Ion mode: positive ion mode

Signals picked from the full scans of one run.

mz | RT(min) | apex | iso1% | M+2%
130.005 | 9.39 | 1.5e1 | - | -
182.983 | 9.40 | 1.9e1 | - | -
111.983 | 9.41 | 2.1e1 | - | -
154.985 | 9.42 | 2.2e1 | - | -
241.888 | 9.43 | 1.8e1 | - | -
115.964 | 9.43 | 1.7e1 | - | -
130.968 | 9.45 | 4.6e1 | - | -
139.984 | 9.46 | 2.1e1 | - | -
100.508 | 9.48 | 2.8e1 | - | -
158.000 | 9.49 | 2.3e1 | - | -
128.952 | 9.54 | 5.5e1 | 4 | -
275.200 | 9.54 | 1.7e1 | - | -
111.519 | 9.54 | 1.5e1 | - | -
100.505 | 9.55 | 1.6e1 | - | -
139.986 | 9.56 | 2.0e1 | - | -
141.960 | 9.58 | 4.3e1 | - | -
100.509 | 9.59 | 2.7e1 | - | -
130.009 | 9.61 | 1.5e1 | - | -
169.978 | 9.63 | 1.4e1 | - | -
141.959 | 9.65 | 5.2e1 | - | -
130.966 | 9.66 | 3.8e1 | - | -
100.507 | 9.66 | 2.1e1 | - | -
182.982 | 9.66 | 2.0e1 | - | -
111.988 | 9.69 | 1.7e1 | - | -
139.984 | 9.71 | 2.1e1 | - | -
184.987 | 9.71 | 1.8e1 | - | -
154.992 | 9.72 | 2.1e1 | - | -
944.097 | 9.72 | 2.1e1 | - | -
943.886 | 9.74 | 2.5e1 | - | -
1191.633 | 9.74 | 1.6e1 | - | -
130.969 | 9.76 | 3.8e1 | - | -
1179.888 | 9.76 | 2.8e1 | - | -
943.490 | 9.76 | 2.0e1 | - | -
953.299 | 9.77 | 2.7e1 | - | -
1180.139 | 9.77 | 2.2e1 | - | -
1191.614 | 9.78 | 1.9e1 | - | -
947.282 | 9.78 | 1.5e1 | - | -
1180.102 | 9.78 | 1.6e1 | - | -
128.952 | 9.82 | 4.4e1 | - | -
953.493 | 9.82 | 2.4e1 | - | -
